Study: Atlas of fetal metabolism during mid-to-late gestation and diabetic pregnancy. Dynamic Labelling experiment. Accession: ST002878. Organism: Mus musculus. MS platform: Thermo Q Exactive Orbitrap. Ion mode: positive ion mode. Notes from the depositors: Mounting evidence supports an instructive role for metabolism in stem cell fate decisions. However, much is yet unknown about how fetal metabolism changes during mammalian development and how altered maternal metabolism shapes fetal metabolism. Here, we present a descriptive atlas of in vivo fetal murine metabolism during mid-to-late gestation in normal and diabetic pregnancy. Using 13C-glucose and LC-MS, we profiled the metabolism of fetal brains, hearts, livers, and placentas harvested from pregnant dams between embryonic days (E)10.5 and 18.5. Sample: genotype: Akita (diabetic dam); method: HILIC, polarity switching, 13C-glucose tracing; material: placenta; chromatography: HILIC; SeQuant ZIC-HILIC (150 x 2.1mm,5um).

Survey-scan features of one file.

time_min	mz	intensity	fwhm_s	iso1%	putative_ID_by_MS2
6.70	136.0614	2.1e5	16	-
6.70	559.1557	2.1e5	13	-
6.70	84.0445	1.7e5	13	-
6.70	276.1901	1.4e5	16	12
6.70	423.9802	1.2e5	13	-
6.70	370.0506	1.0e5	13	-
6.75	133.0602	8.9e5	16	7
6.75	208.9719	1.2e5	16	-
6.75	87.0556	1.1e5	16	-
6.81	130.0497	2.0e7	22	9	C5H8NO3+
6.81	147.0760	1.8e7	22	9	C5H10N2O3 [M+H]+
6.81	132.0653	3.2e6	19	6
6.81	90.0552	1.9e6	10	-
6.81	84.0447	1.5e6	22	8
6.81	222.9874	3.9e5	19	7
6.81	150.0860	2.4e5	22	20
6.81	86.0604	2.0e5	13	-
6.81	171.0759	1.9e5	22	-
6.81	129.0657	1.7e5	19	-
6.81	279.0465	1.6e5	22	10
6.81	338.1808	1.4e5	16	18
6.81	207.0136	1.3e5	22	-
6.81	148.0731	1.3e5	19	8
6.81	261.1434	1.1e5	13	-
6.81	167.0212	1.0e5	19	-
6.87	664.1137	1.7e6	16	25
6.87	290.0859	1.0e6	16	12
6.87	185.0318	9.2e5	22	8
6.87	326.1068	7.6e5	13	12
6.87	364.0624	6.1e5	13	14
6.87	93.0653	4.6e5	19	-
6.87	308.0965	4.4e5	13	11
6.87	288.0736	2.7e5	16	-
6.87	332.5604	2.1e5	13	28
6.87	702.0695	2.0e5	13	22
6.87	169.0578	1.9e5	28	9
6.87	348.0880	1.8e5	13	-
6.87	402.0182	1.3e5	13	-
6.87	188.1024	1.2e5	16	-
6.91	123.0552	1.1e6	28	6
6.91	110.0271	4.1e5	13	-
6.91	247.1392	1.9e5	19	-
6.96	308.0895	4.1e5	12	9
6.96	351.0672	2.0e5	40	12
7.02	104.1071	1.5e6	12	-	C5H14NO+
7.02	101.0711	4.7e5	31	-
7.02	473.1175	1.1e5	15	-
7.07	258.1091	3.6e7	22	9	C8H21NO6P+
7.07	296.0648	1.2e7	19	8
7.07	148.0599	4.3e6	12	11
7.07	133.0734	1.8e6	9	5
7.07	102.0551	5.4e5	9	9
7.07	362.0820	2.8e5	22	9
7.07	284.1052	2.4e5	22	-
7.07	223.9713	1.0e5	9	-
7.07	207.9975	9.4e4	12	-
7.12	132.0702	5.6e5	22	-
7.12	132.0846	3.7e5	15	-
7.12	553.1665	3.1e5	12	23
7.12	389.1778	2.0e5	15	-
7.12	236.9914	1.6e5	19	-
7.12	124.9985	1.2e5	15	-
7.12	507.1519	1.0e5	22	-
7.17	132.0764	2.3e8	18	0
7.17	133.0796	1.1e7	18	2
7.17	90.0552	4.4e6	22	4
7.17	280.0908	2.7e6	19	9	C8H20NO6P [M+Na]+
7.17	133.0735	2.6e6	15	3
7.17	114.0662	1.8e6	18	4
7.17	361.1635	4.2e5	15	-
7.17	525.1524	3.4e5	12	-
7.17	170.0320	3.0e5	15	-
7.17	115.0502	2.4e5	18	-
7.17	136.0475	1.8e5	12	-
7.17	343.1630	1.7e5	18	-
7.17	537.1927	1.7e5	15	-
7.17	263.1451	1.2e5	15	-
7.17	154.0580	1.2e5	12	-
7.17	509.1779	1.1e5	15	-
7.17	487.1962	9.8e4	12	-
7.22	230.0950	1.2e7	19	10	Ergothioneine, C9H16N3O2S [M]+
7.22	268.0505	8.6e6	19	9
7.22	186.1053	1.9e6	19	7	C8H16N3S+
7.22	252.0767	1.3e6	15	8
7.22	497.1381	3.1e5	15	-
7.22	127.0325	2.2e5	19	-
7.22	224.0609	1.4e5	19	-
7.22	164.9877	1.3e5	19	-
7.22	231.0925	1.0e5	19	-
7.27	162.1119	3.3e6	28	-	C7H16NO3+
7.27	106.0499	2.7e5	19	-
7.27	129.0658	2.2e5	16	-
7.27	459.1818	1.5e5	15	-
7.27	479.1373	1.2e5	19	29
7.32	190.1179	4.6e5	16	-
7.32	249.0530	1.9e5	13	-
7.32	413.1598	1.3e5	9	-
7.32	228.0737	1.1e5	13	-
7.32	173.0916	9.2e4	16	-
7.38	134.0444	1.4e6	16	10
7.38	88.0396	4.2e5	16	9
7.38	150.0667	2.5e5	9	-
7.38	162.0756	2.0e5	12	-
7.38	144.0651	1.1e5	12	-
7.38	189.1227	1.0e5	16	-
7.43	222.0284	1.8e6	25	6	C5H14NO4P [M+K]+
7.43	216.0624	4.2e5	22	-
7.43	184.0814	2.5e5	26	-
7.43	252.0478	1.8e5	38	5
7.48	146.0920	1.5e6	16	6	C5H12N3O2+
7.48	275.0515	6.2e5	16	7
7.48	251.0536	1.5e5	42	-
7.48	112.9998	1.1e5	16	-
7.48	238.0442	9.6e4	22	-
7.48	87.0442	9.1e4	19	-
7.54	184.0728	3.8e7	26	5	C5H15NO4P+
7.54	192.0318	1.0e6	13	10
7.54	146.0266	5.4e5	13	8
7.54	160.1076	2.5e5	16	-
7.54	195.0420	1.8e5	13	-
7.59	206.0546	1.1e6	26	5
7.59	262.0496	3.8e5	29	4
7.59	86.0603	3.0e5	13	4
7.59	367.1377	2.6e5	22	9
7.59	124.9997	1.8e5	29	-
7.59	185.0702	1.3e5	26	-
7.59	395.1594	1.3e5	22	14
7.64	104.0707	9.0e5	16	4
7.64	87.0444	4.1e5	13	5
7.70	214.0581	4.2e5	16	12
7.70	86.0604	2.5e5	10	5
7.70	336.1387	1.3e5	19	12
7.70	276.1179	1.0e5	23	16
7.75	159.0761	1.9e6	19	11	C6H11N2O3+
7.75	176.1026	1.4e6	19	10	Citrulline, C6H13N3O3 [M+H]+
7.75	198.0843	4.8e5	19	12	Citrulline, C6H13N3O3 [M+Na]+
7.75	113.0710	1.9e5	19	10
7.80	152.0485	1.1e6	17	3
7.80	168.0433	6.0e5	13	3
7.86	489.1126	1.7e6	17	16	Citicoline, C14H26N4O11P2 [M+H]+
7.86	234.0763	9.8e5	43	7
7.86	113.1154	2.4e5	49	-
7.86	511.0945	1.7e5	17	17
7.86	128.9533	1.4e5	26	-
7.91	118.0611	1.0e7	17	4
7.91	101.0347	3.0e5	17	-
7.91	278.1237	1.4e5	20	13
7.91	119.0580	1.2e5	17	-
7.91	98.9844	1.2e5	33	-
7.91	325.0417	1.0e5	20	-
7.91	76.0398	9.7e4	17	-
7.97	212.0426	9.0e5	20	4
7.97	329.1475	2.4e5	17	-
7.97	218.1492	1.8e5	17	9
8.03	608.0864	7.2e5	20	20
8.03	204.0861	6.0e5	20	8	C8H14NO5+
8.03	138.0546	2.1e5	20	-	C7H8NO2+
8.03	630.0682	2.0e5	17	19
8.03	457.1666	1.6e5	17	17
8.03	114.0662	1.3e5	27	-
8.03	246.1552	1.2e5	17	7
8.03	112.0506	1.1e5	30	-
8.09	381.0777	1.1e5	24	11
8.09	324.0578	1.1e5	17	-
8.09	615.1521	1.0e5	17	20
8.14	365.1039	1.6e5	24	14
8.25	142.0261	3.5e6	20	2
8.25	399.1430	2.7e6	17	16	S-adenosyl-L-methionine, C15H22N6O5S [M+H]+
8.25	428.0349	6.1e5	20	11
8.25	164.0078	5.9e5	23	2
8.25	283.0443	4.1e5	16	5
8.25	171.1123	3.9e5	144	-	C8H15N2O2+
8.25	250.0925	2.5e5	17	10
8.25	305.0262	2.3e5	20	4
8.25	120.9660	2.2e5	26	-
8.25	298.0957	1.1e5	20	11	5'-methylthioadenosine, C11H15N5O3S [M+H]+
8.31	213.0977	6.9e5	86	-
8.31	214.0902	4.5e5	72	7
8.36	185.9898	1.5e5	33	-
8.47	276.1543	6.1e5	17	11	C11H21N3O5 [M+H]+
8.47	315.0785	9.5e4	47	11
8.53	142.9477	1.1e5	44	-
8.64	357.1211	2.3e5	31	14
8.64	324.0577	1.5e5	20	10
8.64	100.1122	9.3e4	114	8
8.75	484.1145	2.7e5	17	17
8.75	232.1397	1.2e5	17	8
8.75	219.0046	1.1e5	17	26
8.81	203.0521	5.6e5	14	6
8.81	171.1123	3.6e5	21	-	C8H15N2O2+
8.81	243.0256	1.2e5	24	11
8.87	291.1287	3.0e5	17	19	Argininosuccinic acid, C10H18N4O6 [M+H]+
8.93	527.1560	1.0e5	27	23
8.99	405.0078	4.6e5	21	9	C9H15N2O12P2+
9.04	427.0935	5.6e5	17	14
9.04	250.0500	3.0e5	86	7	C7H17KNO4S+
9.04	449.0753	1.6e5	14	16
9.16	364.0636	1.6e5	21	11
9.16	261.0360	1.3e5	18	7
9.22	283.0178	1.2e5	21	13
9.22	127.0388	9.7e4	17	13
9.22	98.9844	9.0e4	17	-
9.28	171.1123	4.3e5	38	-	C8H15N2O2+
9.28	175.0821	9.5e4	14	-
9.34	508.0010	1.2e6	17	12
9.34	529.9827	2.1e5	17	13
9.34	309.1643	1.4e5	14	15
9.34	277.1019	1.3e5	14	-
9.34	79.0216	1.1e5	76	-
9.39	337.1702	1.6e5	14	18
9.56	128.9533	2.0e5	55	-
9.79	162.1120	2.8e5	27	-	C7H16NO3+
9.79	88.0760	1.1e5	132	-
9.85	212.0944	1.1e7	20	7	C7H18NO4S+
9.85	613.1573	7.8e6	13	26
9.85	307.0822	2.4e6	13	24
9.85	635.1388	1.1e6	13	25
9.85	234.0763	1.0e6	86	7
9.85	171.1123	7.2e5	20	9	C8H15N2O2+
9.85	242.6412	6.7e5	17	26
9.85	184.0729	3.8e5	20	6	C5H15NO4P+
9.85	114.0913	2.0e5	258	-
9.85	205.1542	1.6e5	17	8
9.85	308.0807	1.5e5	13	28
9.85	657.1208	1.2e5	17	25
9.85	484.1150	1.1e5	13	-
9.85	755.0875	9.1e4	13	29
9.90	556.1358	9.6e4	13	-
9.96	164.9201	1.6e5	24	-
10.08	175.1436	6.4e5	17	8	C8H19N2O2+
10.31	606.0819	1.5e5	18	26
10.37	444.0297	2.0e5	18	10
10.37	484.9737	1.3e5	17	11
10.54	162.1120	2.2e5	89	-	C7H16NO3+
10.66	215.0154	4.5e5	14	15
10.66	236.9972	1.7e5	17	16
10.66	205.1290	1.1e5	14	-
10.77	126.1024	1.2e5	20	5	C6H12N3+
10.82	322.9915	1.2e5	17	11	C6H13O11P2+
11.05	203.1497	1.1e6	21	8	C8H19N4O2+
11.22	112.1121	1.8e6	31	-	C7H14N+
11.34	191.1385	3.1e5	17	8
11.40	116.0706	6.0e5	27	6	C5H10NO2+
11.40	133.0969	4.6e5	24	7
11.40	115.0866	1.6e5	24	6
11.50	298.1862	1.6e5	24	14
11.73	112.1121	1.7e6	282	-	C7H14N+
11.73	131.1176	1.3e5	24	10
11.79	189.1592	2.3e6	20	10	C9H21N2O2+
11.79	128.9533	3.5e5	176	-
11.79	114.0913	2.5e5	156	-
11.84	88.0760	1.1e5	212	-	C4H10NO+
12.12	144.1015	1.0e5	13	7	C7H14NO2+
12.23	325.1591	1.2e5	23	12
12.28	189.1340	1.7e5	20	8	C7H17N4O2+
12.34	161.1280	1.5e6	20	8	N-Methyllysine, C7H16N2O2 [M+H]+
12.62	322.0755	1.6e5	14	12	C11H16NO10+
12.62	344.0574	1.3e5	14	13	C11H15NNaO10+
12.62	104.0707	1.2e5	27	-	C4H10NO2+
12.84	84.0811	2.3e5	10	-
12.84	104.0707	9.7e4	26	-	C4H10NO2+
12.90	112.0870	1.5e5	40	5
12.90	79.0216	1.2e5	193	-
12.95	231.0684	9.7e4	29	6
13.00	147.1123	7.7e6	19	7
13.00	130.0860	5.0e6	19	6
13.00	169.0942	7.7e5	19	6
13.00	191.0761	5.5e5	19	6
13.00	358.1991	3.2e5	19	14
13.00	129.1020	2.4e5	19	7
13.00	359.1626	1.6e5	16	11
13.00	250.0500	1.3e5	49	7
13.00	113.1154	1.2e5	65	-
13.06	114.0913	1.9e5	19	-
13.22	79.0216	1.2e5	26	-
13.28	112.0870	1.1e5	13	-
13.38	104.1071	8.8e5	10	-
13.55	175.1184	1.7e7	20	7
13.55	116.0705	1.7e5	29	6
13.55	130.0972	1.3e5	29	-
13.60	104.1071	1.3e7	13	0
13.60	158.0920	2.5e5	26	7	C6H12N3O2+
13.60	176.1159	2.4e5	29	8
13.60	197.1003	1.5e5	19	6
13.60	175.1103	1.1e5	23	-
13.71	112.0869	1.0e5	29	-
13.76	105.1103	8.0e5	23	2
13.76	88.0760	1.2e5	300	-	C4H10NO+
13.76	104.1106	1.1e5	23	-
13.82	128.9533	2.8e5	173	-
14.04	113.1154	1.0e5	37	-
14.09	162.1120	3.7e5	27	-	C7H16NO3+
14.20	104.0708	1.0e5	76	-
14.37	246.1803	7.9e5	23	12	C11H24N3O3+
14.43	114.0913	1.8e5	53	-
14.54	189.1340	2.7e6	23	8	Homoarginine, C7H16N4O2 [M+H]+
14.54	251.1592	3.3e5	23	16	C10H23N2O5+
14.59	143.0392	1.4e5	105	-
14.65	114.0913	1.8e5	33	-
14.87	143.0392	1.4e5	13	-
15.70	118.0862	8.1e5	13	5
15.70	162.1120	3.9e5	13	7
15.92	160.0753	2.8e5	70	11
16.09	104.0707	1.1e5	106	-	C4H10NO2+
16.86	143.0392	2.4e5	119	-
17.02	114.0913	1.7e5	139	-
17.35	143.0392	2.6e5	29	-
17.62	143.0392	2.8e5	16	-
17.84	114.0913	1.7e5	33	-
17.89	143.0392	2.8e5	16	-
18.11	137.0706	5.6e5	33	7
18.60	88.0760	1.1e5	20	-
18.76	114.0913	1.7e5	75	-
18.81	171.1123	3.6e5	541	-	C8H15N2O2+
18.81	104.0707	1.4e5	373	-	C4H10NO2+
18.81	88.0760	1.2e5	46	-
18.92	143.0392	3.1e5	65	-
19.20	143.0392	3.2e5	20	-
19.37	198.0004	9.4e4	409	-
19.47	114.0913	1.7e5	33	-
19.91	114.0913	1.7e5	26	-
20.13	102.0131	9.4e4	249	-
20.51	143.0392	3.3e5	68	-
20.94	119.0395	1.1e5	173	-
21.27	143.0392	3.2e5	36	-
21.60	102.0131	1.0e5	85	-
21.71	174.0005	9.5e4	314	-
21.81	171.1123	4.0e5	245	-	C8H15N2O2+
21.81	214.0901	3.2e5	379	-
21.81	120.0235	2.2e5	396	-
21.81	250.0500	1.5e5	473	-	C7H17KNO4S+
21.87	194.0841	3.0e5	397	10	C7H16NO3S+
22.09	239.1381	1.6e5	565	-	C12H19N2O3+
22.69	140.9711	1.4e5	23	-
22.80	79.0216	1.7e5	643	-
22.85	446.8445	3.0e5	20	4
22.85	552.8084	1.5e5	20	7
22.91	128.9532	1.7e7	44	1
22.91	234.9169	2.2e6	37	2
22.91	274.9092	1.7e6	23	2
22.91	168.9455	1.2e6	37	1
22.91	340.8807	6.9e5	20	3
22.91	380.8730	3.6e5	23	4
22.91	318.8988	1.6e5	17	-
22.91	212.0322	1.4e5	30	-
22.91	486.8367	1.4e5	23	10
22.91	208.9379	1.1e5	30	-
22.91	424.8627	1.0e5	20	-
22.91	402.8809	1.0e5	20	-
22.96	234.0763	7.3e5	288	7
23.02	276.1947	1.2e6	13	18	C17H26NO2+
23.02	316.1869	4.3e5	13	16
23.02	405.1977	2.2e5	13	19
23.02	290.2676	2.1e5	13	-
23.02	365.2055	9.9e4	17	18
23.02	275.2569	9.2e4	10	-
23.08	149.0229	8.2e5	13	8
23.08	228.1950	2.8e5	13	12
23.08	172.1326	2.8e5	17	9	C9H18NO2+
23.08	230.2470	2.5e5	13	-
23.08	258.2781	2.3e5	13	18
23.08	313.1419	2.2e5	13	22
23.08	205.0853	2.0e5	13	15
23.08	109.1012	1.8e5	20	8
23.08	155.1061	1.4e5	17	-
23.08	91.0545	1.4e5	13	-
23.08	144.9817	1.1e5	20	-
23.08	250.1767	1.0e5	13	14
23.13	279.0921	9.5e5	13	18
23.13	338.3401	8.2e5	13	24
23.13	114.0913	2.0e5	197	-
23.13	88.0760	1.4e5	223	-	C4H10NO+
23.13	256.2624	1.3e5	13	-
23.13	237.1951	1.1e5	17	17
23.30	202.1795	1.8e5	37	11
23.30	663.4510	1.6e5	24	47
23.30	88.0760	1.5e5	24	-
23.64	114.0913	1.7e5	14	-
24.16	88.0760	1.2e5	37	-
24.78	168.9455	3.0e5	48	-
25.30	88.0760	9.2e4	48	-
25.47	114.0913	1.8e5	116	-
25.58	95.0857	9.0e4	79	-	C7H11+
25.64	79.0216	1.0e5	20	-
25.98	79.0216	1.1e5	27	-
25.98	88.0760	1.0e5	51	-
26.04	114.0913	1.9e5	27	-
26.32	95.0858	9.7e4	40	-	C7H11+
26.54	168.9455	2.1e5	30	-
27.49	95.0858	9.9e4	10	-
27.76	171.1123	2.2e5	24	-	C8H15N2O2+
27.76	118.0862	1.7e5	24	-
